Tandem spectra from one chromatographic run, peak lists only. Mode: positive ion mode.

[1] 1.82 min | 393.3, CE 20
149.0	7.0
376.3	100.0
377.3	23.4

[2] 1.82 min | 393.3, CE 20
149.0	7.6
376.3	100.0
377.3	24.9

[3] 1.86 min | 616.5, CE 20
83.1	8.6
87.1	12.9
89.1	52.9
97.1	9.1
101.1	11.3
101.1	29.0
103.1	36.1
111.1	11.7
115.1	19.2
117.1	8.5
129.1	7.7
131.1	7.3
133.1	28.8
145.1	24.6
147.1	18.8
159.1	25.3
161.1	7.7
177.1	8.2
189.2	9.6
191.1	11.6
203.2	10.2
205.1	7.0
263.2	15.4
281.3	56.2
282.3	16.0
299.3	39.3
300.3	8.1
317.3	35.3
318.3	8.3
561.5	7.3
579.5	17.2
607.9	14.1
608.4	7.5
608.9	10.9
609.4	7.2
616.5	100.0

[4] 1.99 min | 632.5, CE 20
73.1	3.8
85.1	4.6
87.0	7.9
87.1	10.0
89.1	60.8
99.1	3.4
101.1	9.5
101.1	23.6
103.1	40.8
115.1	20.1
117.1	11.3
129.1	9.2
131.1	3.5
131.1	9.5
133.1	51.5
143.1	4.0
145.1	26.5
147.1	35.0
159.1	23.6
161.1	11.0
175.1	4.2
177.1	18.6
189.2	10.6
191.1	18.2
203.2	8.1
205.1	9.0
219.2	4.3
235.2	4.8
249.2	3.7
622.9	8.7
623.4	5.7
623.9	7.6
624.4	4.8
630.5	15.5
632.1	10.6
632.5	100.0

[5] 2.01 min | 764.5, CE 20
87.0	5.7
87.1	7.1
89.1	37.1
101.1	8.4
101.1	14.8
103.1	29.2
115.1	11.9
117.1	11.5
129.1	5.7
131.1	8.9
133.1	34.5
134.1	2.8
143.1	4.1
145.1	2.8
145.1	19.1
147.1	27.7
159.1	18.4
161.1	10.1
175.1	4.8
177.1	12.3
189.2	9.0
191.1	13.7
203.2	8.2
205.1	10.2
217.2	3.0
219.2	3.7
235.2	5.1
249.2	5.1
376.3	7.6
393.3	6.0
668.5	3.9
669.0	3.0
747.5	4.4
762.5	48.0
762.9	6.8
764.5	100.0

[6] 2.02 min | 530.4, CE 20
73.1	6.3
83.1	4.3
85.1	7.2
87.0	10.4
87.1	12.9
89.1	100.0
99.1	4.9
101.1	14.9
101.1	34.6
103.1	56.4
115.1	5.0
115.1	15.3
117.1	13.4
129.1	7.6
131.1	4.8
131.1	9.1
133.1	63.0
143.1	4.1
145.1	26.0
147.1	32.5
159.1	22.6
161.1	7.8
177.1	17.7
189.2	7.2
191.1	17.1
203.2	8.1
205.1	6.6
513.4	11.9
520.9	18.5
521.4	10.5
521.9	24.3
522.4	9.7
522.9	5.3
528.4	13.1
530.4	58.0

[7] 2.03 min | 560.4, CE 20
87.0	12.9
87.1	11.0
89.1	100.0
101.1	15.1
101.1	30.4
103.1	63.7
104.1	5.6
115.1	4.9
115.1	16.3
117.1	13.5
129.1	9.3
131.1	9.6
133.1	68.6
134.1	5.7
143.1	5.2
145.1	25.5
147.1	44.8
159.1	18.7
161.1	13.4
177.1	19.5
189.2	5.6
191.1	20.4
203.2	8.1
205.1	9.4
235.2	5.4
281.3	8.0
299.3	5.7
543.4	11.4
544.4	4.9
549.9	13.1
550.4	8.7
550.9	16.3
551.4	9.6
551.9	6.2
558.4	44.6
560.4	70.4

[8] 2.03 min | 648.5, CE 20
87.0	7.9
87.1	8.2
89.1	69.8
101.1	10.9
101.1	21.9
103.1	44.8
115.1	14.0
117.1	11.6
129.1	6.8
131.1	10.7
133.1	61.0
145.1	24.8
147.1	40.7
159.1	16.8
161.1	11.8
175.1	4.2
177.1	22.7
189.2	9.4
191.1	20.9
203.2	8.2
205.1	11.0
235.2	7.8
249.2	4.7
338.3	4.2
631.4	5.1
638.0	6.5
638.4	4.3
645.5	5.4
645.8	4.7
646.0	8.2
646.1	5.7
646.5	100.0
646.8	10.9
648.5	64.4

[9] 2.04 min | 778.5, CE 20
85.1	3.2
87.0	4.3
87.1	5.2
89.1	35.3
101.1	7.8
101.1	13.0
103.1	28.4
115.1	12.5
117.1	9.8
129.1	5.0
131.1	7.0
133.1	34.6
143.1	2.9
145.1	17.5
147.1	27.0
159.1	18.1
161.1	9.6
175.1	4.6
177.1	12.7
189.2	8.1
191.1	12.8
203.2	9.7
205.1	8.1
219.2	3.0
235.2	4.7
249.2	6.5
263.2	3.0
371.1	3.4
682.5	3.0
683.0	3.1
683.5	4.6
763.5	3.1
776.6	18.6
778.2	4.9
778.6	100.0
778.9	2.9

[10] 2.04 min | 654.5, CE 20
73.1	6.5
85.1	7.2
87.0	12.6
87.1	10.9
89.1	96.3
99.1	7.9
101.1	16.1
101.1	28.1
103.1	62.3
115.1	24.0
117.1	14.3
129.1	10.8
131.1	6.8
131.1	12.3
133.1	78.6
143.1	7.9
145.1	29.7
147.1	44.6
159.1	24.0
161.1	14.7
177.1	26.0
189.2	13.4
191.1	26.8
203.2	8.1
205.1	11.3
235.2	9.9
249.2	6.3
645.0	12.3
645.5	8.2
646.0	9.4
646.5	8.3
651.5	8.5
651.8	13.9
652.1	6.9
652.5	20.1
654.5	100.0

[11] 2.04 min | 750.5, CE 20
87.0	8.5
87.1	7.2
89.1	44.0
101.1	10.3
101.1	18.3
103.1	33.5
115.1	14.9
117.1	10.6
129.1	7.4
131.1	4.2
131.1	9.6
133.1	47.8
143.1	4.1
145.1	4.3
145.1	22.8
147.1	36.0
159.1	20.8
161.1	14.3
177.1	19.3
189.2	9.5
191.1	23.6
203.2	9.1
205.2	11.3
219.2	5.2
235.2	5.2
249.2	6.0
733.5	4.4
747.5	7.0
747.9	4.6
748.0	8.4
748.2	6.8
748.5	100.0
748.9	10.7
750.5	98.7

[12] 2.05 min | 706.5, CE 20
73.1	4.8
85.1	5.2
87.0	7.8
87.1	9.4
89.1	59.9
99.1	4.9
101.1	12.9
101.1	21.6
103.1	48.1
115.1	17.9
117.1	13.6
129.1	10.1
131.1	4.8
131.1	11.2
133.1	64.2
143.1	6.0
145.1	28.1
147.1	45.4
159.1	25.1
161.1	16.6
175.1	5.0
177.1	22.6
189.2	9.6
191.1	25.5
203.2	10.5
205.1	14.2
219.2	4.9
235.2	7.0
249.2	7.3
263.2	4.3
689.5	6.2
704.0	6.6
704.2	4.3
704.5	92.8
704.8	10.4
706.5	100.0

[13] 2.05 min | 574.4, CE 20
73.0	4.8
73.1	4.9
85.1	5.5
87.0	11.5
87.1	11.9
89.1	100.0
90.1	5.1
101.1	18.5
101.1	26.8
103.1	62.7
115.1	17.0
117.1	15.8
129.1	10.2
131.1	13.0
133.1	73.9
134.1	5.2
145.1	26.7
147.1	41.3
159.1	22.4
161.1	18.2
177.1	24.5
189.2	8.6
191.1	19.6
203.2	8.5
205.1	9.3
235.2	4.7
249.2	5.4
557.4	8.9
559.5	5.7
564.9	17.7
565.4	9.9
565.9	11.4
566.4	6.7
572.4	19.9
574.1	7.8
574.4	83.3

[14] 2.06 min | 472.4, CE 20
73.0	5.0
73.1	6.8
83.1	5.0
85.1	7.8
87.0	14.6
87.1	10.1
89.1	100.0
99.1	6.9
101.1	18.2
101.1	22.6
103.1	87.5
115.1	5.1
115.1	9.6
117.1	15.4
129.1	5.5
131.1	10.4
133.1	54.3
145.1	19.4
147.1	32.9
159.1	12.4
161.1	16.4
177.1	12.6
189.2	7.7
191.1	12.3
205.1	8.6
219.2	6.4
434.4	6.0
453.3	5.7
455.3	52.0
456.3	12.7
462.8	14.5
463.3	5.4
463.8	14.6
464.3	5.1
470.3	12.1
472.4	82.1

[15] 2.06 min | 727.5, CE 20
73.0	4.8
73.1	5.4
85.1	6.3
87.0	11.7
87.1	12.6
89.1	73.7
99.1	5.8
101.1	11.9
101.1	25.0
103.1	42.0
115.1	19.7
117.1	15.2
129.1	10.3
131.1	5.3
131.1	10.9
133.1	63.8
134.1	4.8
145.1	25.5
147.1	37.9
159.1	20.6
161.1	12.0
175.1	4.5
177.1	27.2
189.2	11.9
191.1	24.6
203.2	9.1
205.1	13.2
235.2	9.2
249.2	5.7
376.3	5.6
632.5	4.6
724.5	10.9
724.9	9.1
725.2	7.7
725.5	15.8
727.5	100.0

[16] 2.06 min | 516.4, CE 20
73.1	5.1
85.1	6.2
87.0	12.3
87.1	11.4
89.1	100.0
99.1	5.0
101.1	16.5
101.1	28.5
103.1	60.9
115.1	10.2
117.1	16.0
129.1	7.5
131.1	6.9
133.1	54.0
145.1	20.3
147.1	40.8
159.1	13.4
161.1	13.9
177.1	12.6
189.2	5.1
191.1	11.4
203.2	4.8
205.1	9.0
499.4	26.9
500.4	8.2
505.9	6.7
506.4	4.0
506.9	18.0
507.4	8.2
507.9	11.7
508.4	4.5
514.4	15.4
516.4	82.8

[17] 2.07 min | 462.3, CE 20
89.1	14.6
103.1	7.6
125.1	8.0
133.1	8.9
147.1	5.1
171.1	26.5
189.1	11.1
239.2	4.8
257.2	59.2
258.2	11.3
427.3	100.0
428.3	22.5
445.3	27.6
446.3	7.5

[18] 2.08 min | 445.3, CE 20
87.0	8.4
89.1	100.0
90.1	8.0
101.1	9.9
101.1	5.6
103.1	54.5
117.1	10.0
125.1	10.4
133.1	51.0
134.1	4.5
145.1	4.4
147.1	25.5
157.1	11.7
171.1	24.4
175.1	4.5
177.1	8.4
189.1	13.2
191.1	15.2
205.1	4.5
239.2	5.7
243.2	17.6
257.2	65.5
258.2	5.9
389.4	4.6
413.3	56.6
414.3	6.5
426.3	6.4
427.3	59.0
427.3	53.8
428.3	15.5
431.3	9.4
434.8	5.3
443.3	4.6
443.3	6.6
445.3	9.5

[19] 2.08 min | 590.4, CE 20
73.1	6.3
87.0	11.8
87.1	9.4
89.1	100.0
101.1	14.5
101.1	18.4
103.1	52.3
115.1	9.5
117.1	12.9
129.1	9.4
131.1	5.6
131.1	7.9
133.1	80.0
134.1	5.9
145.1	20.8
147.1	42.2
159.1	13.0
161.1	11.6
177.1	24.7
189.2	6.0
191.1	22.3
203.2	5.2
205.1	9.9
235.2	6.2
249.2	5.5
557.5	5.0
573.4	8.6
575.5	7.5
579.9	8.2
580.4	5.9
587.4	7.9
587.9	12.6
588.1	5.3
588.4	59.8
588.8	5.9
590.4	78.1

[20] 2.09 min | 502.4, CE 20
73.0	4.1
73.1	4.6
85.1	5.5
87.0	12.7
87.1	7.2
89.1	100.0
90.1	5.5
101.1	14.2
101.1	14.5
103.1	60.0
115.1	6.9
117.1	10.2
129.1	5.1
133.1	65.7
134.1	4.0
145.1	11.0
147.1	42.1
148.1	5.5
159.1	5.9
161.1	11.7
177.1	13.7
189.2	4.4
191.1	16.3
205.1	7.8
249.2	4.8
485.3	41.8
486.3	8.2
491.9	7.3
492.4	4.6
492.8	13.3
493.3	7.2
500.4	13.3
500.4	12.4
502.4	93.2

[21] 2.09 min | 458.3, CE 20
85.1	4.3
87.0	7.6
87.1	6.1
89.1	86.4
101.1	13.2
101.1	12.2
103.1	58.8
104.1	4.2
115.1	4.8
117.1	13.5
125.1	7.3
129.1	4.9
133.1	38.7
143.1	4.5
145.1	8.8
147.1	32.1
159.1	5.4
161.1	11.1
171.1	19.0
177.1	5.2
189.1	8.7
191.1	9.0
205.1	7.0
239.2	4.9
257.2	58.8
427.3	100.0
441.3	61.6
442.3	12.1
445.3	24.0
448.8	5.2
456.3	6.6
458.3	50.7

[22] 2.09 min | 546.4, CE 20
85.1	6.1
87.0	9.9
87.1	8.7
89.1	100.0
90.1	6.4
101.1	14.5
101.1	14.5
103.1	53.3
115.1	8.7
117.1	11.1
129.1	9.7
131.1	4.9
131.1	7.9
133.1	77.3
134.1	5.3
145.1	13.5
147.1	42.1
148.1	4.1
159.1	9.5
161.1	10.8
177.1	21.7
189.2	4.0
191.1	18.5
205.1	7.6
235.2	4.7
529.4	20.1
530.4	6.8
535.9	9.5
536.4	7.8
536.9	10.9
537.4	6.0
543.4	4.9
544.4	30.4
546.4	90.8

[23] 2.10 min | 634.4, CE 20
87.0	13.0
87.1	11.1
89.1	100.0
101.1	17.6
101.1	22.0
103.1	62.3
115.1	12.7
117.1	14.1
129.1	12.5
131.1	5.9
131.1	9.6
133.1	95.8
134.1	7.3
145.1	17.2
147.1	52.9
148.1	5.9
159.1	14.2
161.1	14.7
177.1	31.1
189.2	7.9
191.1	27.6
203.2	6.8
205.1	12.6
235.2	9.7
249.2	6.5
617.4	8.6
623.9	5.7
624.4	5.6
630.8	5.1
631.5	14.5
631.8	7.5
632.0	26.0
632.1	9.3
632.5	89.2
632.8	8.1
634.4	86.8

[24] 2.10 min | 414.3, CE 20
73.0	4.2
85.1	6.6
87.0	7.6
87.1	4.7
89.1	81.6
101.1	10.5
101.1	13.9
103.1	77.1
104.1	5.2
115.1	4.2
117.1	13.9
129.1	4.8
133.1	20.5
145.1	9.2
147.1	29.2
161.1	19.1
175.1	4.7
177.1	6.7
189.2	4.1
205.1	13.8
219.2	6.1
395.3	5.1
397.3	100.0
398.3	26.4
412.3	6.9
414.3	41.2

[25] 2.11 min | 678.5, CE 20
73.1	7.3
87.0	13.2
87.1	7.4
89.1	99.8
101.1	15.3
101.1	19.1
103.1	61.6
115.1	11.8
117.1	12.9
129.1	11.2
131.1	6.8
131.1	13.0
133.1	88.3
134.1	7.8
145.1	23.7
147.1	53.6
159.1	16.8
161.1	15.1
177.1	31.6
189.2	6.9
191.1	33.9
205.1	16.1
235.2	9.7
249.2	6.3
338.3	24.7
339.4	10.5
661.5	6.4
663.5	28.8
664.5	12.8
675.5	21.3
675.8	16.0
676.0	38.9
676.1	13.4
676.5	95.8
676.8	9.4
678.5	100.0

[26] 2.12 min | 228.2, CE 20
67.1	36.3
69.1	40.0
81.1	48.7
83.1	38.9
93.1	15.4
95.1	100.0
96.1	11.1
97.1	21.6
107.1	12.9
109.1	69.8
133.1	10.0
151.2	11.2
175.2	21.3
193.2	13.2

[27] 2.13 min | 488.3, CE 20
87.0	10.3
87.1	4.8
89.1	100.0
90.1	6.3
101.1	11.2
101.1	9.1
103.1	45.1
115.1	4.1
117.1	7.2
129.1	4.2
131.1	4.2
133.1	63.8
145.1	5.4
147.1	31.2
159.1	4.4
161.1	5.8
177.1	14.3
191.1	14.0
205.2	5.4
235.2	4.5
469.3	6.3
471.3	42.7
472.3	8.8
477.8	6.1
478.8	4.6
486.3	8.3
486.4	13.6
488.3	72.6

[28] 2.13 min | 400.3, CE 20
85.1	4.7
87.0	5.9
87.1	4.1
89.1	92.2
90.1	4.1
101.1	12.9
103.1	60.8
117.1	7.5
133.1	37.9
147.1	36.2
161.1	17.4
191.1	11.4
205.1	6.7
249.2	7.5
381.3	6.1
383.3	100.0
384.3	20.2
385.3	4.9
398.3	5.7
400.3	25.7

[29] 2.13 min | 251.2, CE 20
81.1	23.8
95.1	23.8
99.0	39.8
101.1	100.0
117.1	39.8
167.1	53.5

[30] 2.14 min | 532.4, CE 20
73.0	4.1
85.1	4.7
87.0	11.0
87.1	7.0
89.1	100.0
101.1	10.5
101.1	13.4
103.1	49.1
117.1	5.5
117.1	9.2
129.1	5.4
131.1	5.4
131.1	5.5
133.1	70.3
145.1	8.6
147.1	34.9
159.1	5.3
161.1	6.8
177.1	18.3
191.1	13.9
205.1	4.6
235.2	5.2
281.3	4.0
513.4	5.9
515.4	24.1
516.4	7.0
521.9	9.9
522.4	6.4
522.9	6.1
529.9	5.5
530.4	22.0
532.4	88.6

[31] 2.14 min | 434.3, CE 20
89.1	12.2
125.1	7.0
133.1	5.1
171.1	11.8
189.1	5.6
229.1	100.0
230.2	13.3
257.2	17.4
399.2	63.0
400.2	13.6
417.3	10.4

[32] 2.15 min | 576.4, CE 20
73.0	4.6
85.1	5.0
87.0	10.4
87.1	6.5
89.1	100.0
90.1	4.8
101.1	13.7
101.1	18.0
103.1	51.5
115.1	4.9
117.1	4.6
117.1	9.7
129.1	5.2
131.1	8.3
131.1	4.8
133.1	77.7
134.1	4.9
145.1	12.4
147.1	38.3
159.1	5.3
161.1	11.2
177.1	29.2
191.1	17.7
203.2	5.9
205.1	6.0
249.2	4.7
557.4	5.2
559.4	13.9
560.4	5.9
565.4	4.6
565.9	5.8
566.4	5.0
573.4	10.6
573.9	16.6
574.4	43.3
576.4	83.0

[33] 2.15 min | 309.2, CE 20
89.1	27.9
99.1	25.0
101.1	100.0
103.1	37.5
115.1	23.1
117.1	51.8
133.1	19.3
295.2	61.5

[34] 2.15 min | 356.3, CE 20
67.1	5.3
69.1	8.3
81.1	6.6
83.1	6.4
87.0	6.4
89.1	77.9
93.1	5.8
95.1	8.3
97.1	5.5
101.1	13.3
103.1	76.8
104.1	8.0
109.1	6.1
117.1	11.0
133.1	9.1
147.1	50.1
161.1	15.6
205.1	16.6
223.2	5.4
281.2	5.8
338.3	13.2
339.2	100.0
340.2	16.6

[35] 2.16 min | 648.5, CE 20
73.1	5.1
87.0	13.0
87.1	9.8
89.1	97.8
90.1	6.1
101.1	16.3
101.1	21.2
103.0	7.6
103.1	59.8
115.1	11.4
117.1	11.7
117.1	13.3
129.1	10.1
131.1	6.0
131.1	11.7
133.1	94.4
134.1	5.4
145.1	5.0
145.1	24.9
147.1	58.7
159.1	16.6
161.1	14.3
177.1	22.8
189.2	7.5
191.1	27.1
203.2	6.8
205.1	15.0
235.2	7.3
249.2	6.9
293.2	4.8
631.4	9.6
645.8	5.0
646.0	7.4
646.5	85.8
646.8	13.1
648.5	100.0

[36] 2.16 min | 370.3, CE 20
67.1	22.3
69.1	22.9
79.1	14.5
81.0	22.9
81.1	27.4
83.1	13.5
85.1	12.1
87.0	10.5
89.1	42.2
91.1	23.8
93.1	19.3
95.1	18.8
95.1	38.1
101.1	38.1
101.1	16.8
103.1	88.7
105.1	28.0
107.1	27.3
113.1	13.8
117.1	12.1
117.1	32.0
119.1	12.4
121.1	18.1
125.1	10.5
131.1	10.3
133.1	16.6
133.1	19.2
139.1	10.6
145.1	18.1
149.1	12.5
161.1	11.2
161.1	26.3
175.1	10.7
353.3	100.0
354.3	19.5
370.3	10.5

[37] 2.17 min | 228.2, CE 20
67.1	31.1
69.1	16.5
71.1	5.5
79.1	4.3
81.1	39.6
83.1	35.9
85.1	5.6
93.1	8.4
95.1	100.0
96.1	7.3
97.1	8.4
97.1	25.2
99.1	4.9
107.1	4.7
109.1	51.8
110.1	5.4
111.1	8.4
119.1	6.4
121.1	4.3
123.1	7.5
125.1	7.1
133.1	7.9
137.1	5.1
147.1	4.0
151.2	7.2
175.2	20.1
193.2	9.5
211.2	5.6

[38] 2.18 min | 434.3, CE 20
89.1	6.8
125.1	7.5
133.1	4.1
171.1	14.1
189.1	6.5
229.1	100.0
230.2	14.1
257.2	17.2
399.2	61.9
400.3	11.9
417.3	10.7

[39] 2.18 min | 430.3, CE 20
85.1	5.2
87.0	8.2
89.1	84.2
97.1	4.7
101.1	8.2
101.1	5.7
103.1	38.0
117.1	7.5
119.1	7.3
125.1	11.9
133.1	50.8
143.1	4.4
147.1	19.7
161.1	8.0
171.1	20.0
177.1	10.7
189.1	6.6
191.1	7.2
211.1	5.0
229.1	100.0
235.2	4.9
243.2	5.3
257.2	21.6
279.2	4.5
399.2	62.9
411.3	13.0
412.3	5.5
413.3	53.4
414.3	11.0
417.3	8.7
428.3	6.7
428.3	7.8
430.3	28.3

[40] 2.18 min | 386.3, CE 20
85.1	5.7
87.0	5.7
89.1	100.0
101.1	14.2
101.1	5.6
103.1	33.9
117.1	13.1
133.1	47.0
147.1	25.2
161.1	5.7
177.1	8.7
191.1	11.5
235.2	7.3
293.2	5.1
311.2	5.8
367.3	11.1
368.3	5.7
369.3	77.9
370.3	15.3
371.3	4.9
384.3	5.0
386.3	19.8

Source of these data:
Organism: Homo sapiens
Acquired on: Bruker Impact II QqTOF
Method: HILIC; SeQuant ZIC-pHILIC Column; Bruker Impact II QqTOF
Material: serum
Clinical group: compensated NAFLD-related cirrhosis
Sample: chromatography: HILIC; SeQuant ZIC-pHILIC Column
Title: Cirrhosis-related metabolomics study
